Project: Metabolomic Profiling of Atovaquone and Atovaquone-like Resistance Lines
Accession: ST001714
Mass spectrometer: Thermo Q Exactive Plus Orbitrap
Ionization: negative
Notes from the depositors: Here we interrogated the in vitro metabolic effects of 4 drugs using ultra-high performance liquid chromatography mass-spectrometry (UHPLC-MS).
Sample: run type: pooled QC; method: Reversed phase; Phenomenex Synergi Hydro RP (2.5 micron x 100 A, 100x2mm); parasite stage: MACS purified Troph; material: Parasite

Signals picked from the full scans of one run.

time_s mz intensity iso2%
476 170.911 8.8e4 -
476 135.027 5.4e5 -
476 115.021 5.0e5 -
476 153.868 2.9e5 -
476 180.007 1.8e5 -
476 196.895 1.4e5 -
476 194.955 1.4e5 -
476 114.024 1.4e5 -
476 187.042 1.1e5 -
476 181.029 9.7e4 -
476 179.034 8.6e4 -
477 300.049 2.3e5 -
477 189.057 2.2e5 -
477 240.049 1.0e5 -
477 133.031 1.0e5 -
478 218.089 2.3e5 -
478 129.032 1.8e5 -
479 257.078 4.5e5 -
479 156.991 1.6e5 -
479 218.067 1.3e5 -
479 286.024 1.1e5 -
479 226.012 6.6e5 -
479 210.038 6.3e5 -
479 192.958 4.2e5 -
479 247.994 1.3e5 -
479 134.031 1.1e5 -
479 227.960 9.9e4 -
480 216.092 3.3e5 -
481 287.052 3.7e5 -
481 240.028 2.2e5 -
482 370.010 3.5e5 34
482 201.038 1.2e5 -
482 146.983 6.2e5 -
482 168.944 2.9e5 -
482 187.001 2.5e5 -
482 148.980 1.9e5 -
482 88.988 1.1e5 -
482 391.992 1.0e5 -
483 119.035 4.8e5 -
483 289.033 4.8e5 -
483 246.978 4.0e5 -
483 146.962 2.9e5 -
483 208.962 1.8e5 -
483 85.008 1.7e5 -
483 248.975 1.3e5 -
483 139.017 1.2e5 -
483 669.073 1.2e5 -
483 159.894 1.1e5 -
483 248.142 1.0e5 -
483 148.959 9.7e4 -
483 170.941 9.3e4 -
483 131.010 8.6e4 -
483 290.043 3.4e5 -
483 192.988 2.7e5 -
483 345.276 1.6e5 -
483 281.978 1.4e5 -
483 160.893 1.1e5 -
483 416.036 9.4e4 -
484 432.010 2.7e5 -
485 322.235 1.2e5 -
485 111.004 1.0e5 -
486 239.059 3.5e5 27
486 284.155 3.0e5 -
486 285.085 2.0e5 -
486 286.152 1.8e5 -
486 147.030 1.1e5 -
486 210.931 1.1e5 -
486 186.966 4.1e5 -
486 323.228 2.3e5 -
486 205.983 2.0e5 -
486 198.054 1.8e5 -
486 162.893 1.6e5 -
486 301.059 1.5e5 -
486 151.038 1.5e5 -
486 210.090 1.3e5 -
486 188.963 1.2e5 -
486 261.041 1.1e5 -
487 211.074 4.6e5 -
487 156.991 2.5e5 -
487 213.071 1.5e5 -
487 195.043 1.4e5 -
487 215.054 1.3e5 -
487 264.137 9.5e4 -
487 130.957 9.3e4 -
488 165.035 9.1e4 -
489 267.065 3.3e5 -
489 322.044 2.7e5 -
489 162.888 2.0e5 -
489 160.889 1.3e5 -
489 271.037 1.3e5 -
489 204.124 1.2e5 -
489 265.169 1.1e5 -
489 272.155 1.0e5 -
489 208.074 1.0e5 -
490 109.008 1.2e5 -
491 118.969 3.7e5 -
491 161.889 2.0e5 -
491 149.042 1.9e5 -
491 158.890 2.0e5 -
491 157.012 1.9e5 -
491 155.011 1.3e5 -
491 139.038 1.3e5 -
491 208.983 1.1e5 -
491 153.015 1.1e5 -
491 154.015 1.1e5 -
492 220.996 9.9e4 -
493 164.889 3.1e5 -
493 119.032 1.8e5 -
493 163.890 1.3e5 -
494 254.959 2.1e5 -
494 305.023 2.0e5 -
494 381.009 9.1e4 -
495 284.990 1.3e5 -
495 102.957 1.3e5 -
495 118.927 1.3e5 -
495 198.975 1.1e5 -
495 274.962 8.7e4 -
496 114.895 3.6e5 -
496 116.893 3.2e5 -
496 112.986 2.6e5 -
496 118.890 1.3e5 -
496 178.894 9.3e4 -
496 180.842 2.9e5 -
496 178.844 2.7e5 -
496 176.896 1.0e5 -
496 162.920 9.6e4 -
497 162.996 1.8e5 -
497 160.922 9.7e4 -
497 299.006 5.8e5 -
497 329.017 1.9e5 -
497 260.975 1.5e5 -
497 253.030 1.1e5 -
498 202.987 5.4e5 -
498 265.050 2.9e5 -
498 327.020 1.7e5 -
499 160.998 5.8e5 -
499 209.004 3.1e5 -
499 283.070 3.0e5 28
499 164.957 2.0e5 -
499 267.046 1.3e5 -
499 129.015 1.1e5 -
499 125.023 1.0e5 -
499 161.913 9.8e4 -
499 329.096 9.2e4 -
499 174.947 9.0e4 -
499 117.036 8.8e4 -
500 237.091 1.3e5 -
500 169.048 2.4e5 -
501 149.045 1.7e5 -
502 251.070 3.9e5 -
502 166.891 1.2e5 -
503 229.012 5.0e5 -
503 404.045 3.3e5 -
503 364.035 2.7e5 -
503 426.035 2.5e5 -
503 157.087 1.9e5 -
503 201.017 1.9e5 -
503 410.061 1.4e5 -
503 171.103 1.2e5 -
503 491.085 1.1e5 -
503 235.118 1.1e5 -
503 366.032 8.9e4 -
503 405.057 1.4e5 -
503 566.106 9.3e4 -
504 253.060 2.5e5 -
504 306.129 1.5e5 -
505 135.045 1.9e5 -
505 342.053 1.7e5 37
506 406.002 4.8e5 5
506 272.089 3.0e5 -
506 733.119 9.0e4 -
506 651.107 1.2e5 -
506 187.072 1.1e5 -
508 306.020 1.5e5 -
508 711.137 1.3e5 -
509 330.054 1.5e5 -
510 215.033 2.0e5 -
510 175.097 1.1e5 -
512 159.102 5.8e5 -
512 155.071 2.7e5 -
512 143.107 2.0e5 -
512 162.931 1.6e5 -
512 164.927 9.1e4 -
512 188.963 8.9e4 -
514 149.042 1.6e5 -
514 119.032 1.1e5 -
515 146.983 2.1e5 -
516 154.928 4.7e5 -
516 192.958 2.6e5 -
516 162.996 1.7e5 -
516 156.925 1.6e5 -
516 195.098 1.6e5 -
516 284.155 1.1e5 -
517 196.092 5.6e5 -
517 253.030 1.2e5 -
517 194.955 9.0e4 -
517 94.925 9.5e4 -
518 118.969 2.7e5 -
518 171.139 2.2e5 -
518 145.087 1.8e5 -
518 92.928 1.6e5 -
518 159.939 1.4e5 -
518 198.054 1.3e5 -
518 247.013 8.7e4 -
519 102.957 8.7e4 -
520 155.032 9.1e4 -
520 160.998 5.2e5 -
520 160.935 4.6e5 -
520 267.046 2.0e5 -
520 254.959 1.9e5 -
520 260.975 1.9e5 -
520 181.009 1.9e5 -
520 164.957 1.8e5 -
520 222.999 1.7e5 -
520 157.012 1.5e5 -
520 229.069 1.4e5 -
520 198.975 1.1e5 -
520 174.947 1.0e5 -
520 140.977 9.0e4 -
521 209.004 3.6e5 -
521 204.124 3.1e5 -
521 261.029 2.0e5 -
521 219.087 1.4e5 -
521 85.029 1.2e5 -
521 216.928 1.1e5 -
523 186.046 1.4e5 -
523 161.045 1.1e5 -
524 145.050 1.0e5 -
524 281.081 9.1e4 -
525 267.065 2.5e5 -
527 97.965 2.2e5 -
527 121.944 1.6e5 -
528 181.947 4.7e5 -
528 119.947 4.4e5 -
528 174.002 3.3e5 -
528 129.976 2.1e5 -
529 243.899 3.5e5 -
529 162.914 2.4e5 -
529 225.994 2.2e5 -
529 159.965 4.5e5 -
529 222.952 2.0e5 -
529 225.926 1.6e5 -
529 245.895 1.3e5 -
529 159.919 1.2e5 -
530 326.193 2.1e5 -
530 237.950 1.7e5 -
530 231.943 1.0e5 -
530 231.986 8.7e4 -
531 301.981 1.4e5 -
531 254.136 1.3e5 -
531 253.968 1.3e5 -
531 371.121 1.8e5 -
534 344.102 9.2e4 -
535 273.038 5.1e5 -
535 215.029 1.4e5 -
537 181.027 4.8e5 -
537 157.123 4.5e5 -
537 169.048 3.7e5 -
537 88.040 3.7e5 -
537 212.054 3.4e5 -
537 162.077 3.1e5 -
537 250.994 2.4e5 -
537 118.927 1.6e5 -
537 186.046 1.4e5 -
537 146.983 9.0e4 -
537 118.969 1.8e5 -
537 186.966 1.8e5 -
537 127.040 1.4e5 -
537 155.032 9.4e4 -
540 111.020 3.8e5 -
541 164.957 1.5e5 -
541 291.007 9.4e4 -
542 116.972 5.3e5 -
543 181.009 2.7e5 -
543 260.976 1.7e5 -
543 118.927 1.6e5 -
543 216.928 8.6e4 -
543 160.999 4.0e5 -
543 154.928 2.9e5 -
543 267.046 2.2e5 -
543 162.996 1.3e5 -
543 211.074 1.2e5 -
543 134.047 1.1e5 -
543 156.925 9.2e4 -
544 222.999 1.7e5 -
544 253.030 1.0e5 -
544 300.135 2.4e5 -
546 94.981 1.2e5 -
546 284.990 2.1e5 -
546 99.006 2.0e5 -
546 157.012 1.0e5 -
547 196.092 4.5e5 -
547 209.004 3.5e5 -
547 305.023 2.9e5 -
547 148.061 2.4e5 -
547 162.931 1.2e5 -
547 156.991 3.5e5 -
547 157.048 1.1e5 -
548 110.976 5.8e5 -
548 113.022 2.4e5 -
548 101.934 1.9e5 -
548 158.939 1.1e5 -
548 113.926 1.1e5 -
549 211.010 6.0e5 -
549 131.944 3.1e5 -
549 104.043 2.7e5 -
549 159.939 2.2e5 -
549 121.031 1.2e5 -
549 256.996 1.0e5 -
549 262.166 1.0e5 -
549 197.043 1.3e5 -
549 85.029 1.3e5 -
549 222.098 1.0e5 -
549 143.032 9.4e4 -
550 114.934 3.3e5 -
550 132.923 2.7e5 -
550 135.045 2.1e5 -
550 229.069 1.9e5 -
550 381.009 1.6e5 -
550 115.076 1.5e5 -
550 149.061 1.4e5 -
550 143.071 1.4e5 -
550 224.023 1.1e5 -
550 156.895 1.1e5 -
551 204.124 3.9e5 -
551 316.979 1.3e5 -
551 198.054 9.8e4 -
551 128.950 1.6e5 -
552 192.088 1.2e5 -
552 180.088 3.5e5 -
552 195.099 1.3e5 -
552 102.020 1.1e5 -
554 229.012 2.4e5 -
554 129.092 1.7e5 -
554 245.034 1.0e5 -
554 174.992 2.4e5 -
554 189.008 2.2e5 -
554 199.022 1.0e5 -
554 176.002 9.9e4 -
554 154.087 9.4e4 -
555 173.045 9.0e4 -
555 184.986 1.0e5 -
556 144.967 5.2e5 37
556 154.996 3.8e5 -
556 204.124 3.7e5 -
556 171.986 3.4e5 -
556 251.015 3.0e5 -
556 244.998 2.7e5 -
556 100.040 1.7e5 -
557 197.007 6.0e5 -
557 246.135 1.4e5 -
557 190.994 1.2e5 -
557 327.001 9.5e4 -
557 213.038 5.8e5 -
557 206.967 2.6e5 -
557 118.927 1.9e5 -
557 161.936 9.2e4 -
558 267.065 1.6e5 -
558 300.009 8.8e4 -
561 306.050 1.0e5 -
562 201.017 1.1e5 -
564 698.079 1.4e5 -
566 541.057 1.9e5 -
566 601.078 1.3e5 -
569 540.031 2.1e5 -
569 665.110 1.0e5 -
571 119.035 2.5e5 -
573 744.106 2.5e5 -
573 760.080 1.5e5 -
575 364.119 9.0e4 -
576 134.895 2.5e5 -
576 222.999 9.7e4 -
576 136.892 8.9e4 -
582 320.093 2.5e5 -
585 161.914 1.2e5 -
586 154.928 1.0e5 -
589 297.067 1.4e5 -
589 161.046 8.8e4 -
592 144.030 1.7e5 -
595 200.166 1.7e5 -
595 260.976 1.2e5 -
597 245.114 2.2e5 -
597 313.081 3.6e5 -
599 213.017 3.7e5 -
604 148.007 1.9e5 -
604 227.054 8.9e4 -
605 145.051 6.0e5 -
605 174.993 2.2e5 -
605 229.069 1.0e5 -
606 329.125 2.7e5 -
606 373.308 2.4e5 -
606 269.103 1.5e5 -
607 305.080 1.6e5 33
608 205.029 1.7e5 -
608 160.999 1.6e5 -
609 405.032 1.8e5 -
610 340.211 9.0e4 -
612 390.144 1.1e5 -
613 372.171 3.8e5 -
613 334.141 9.8e4 -
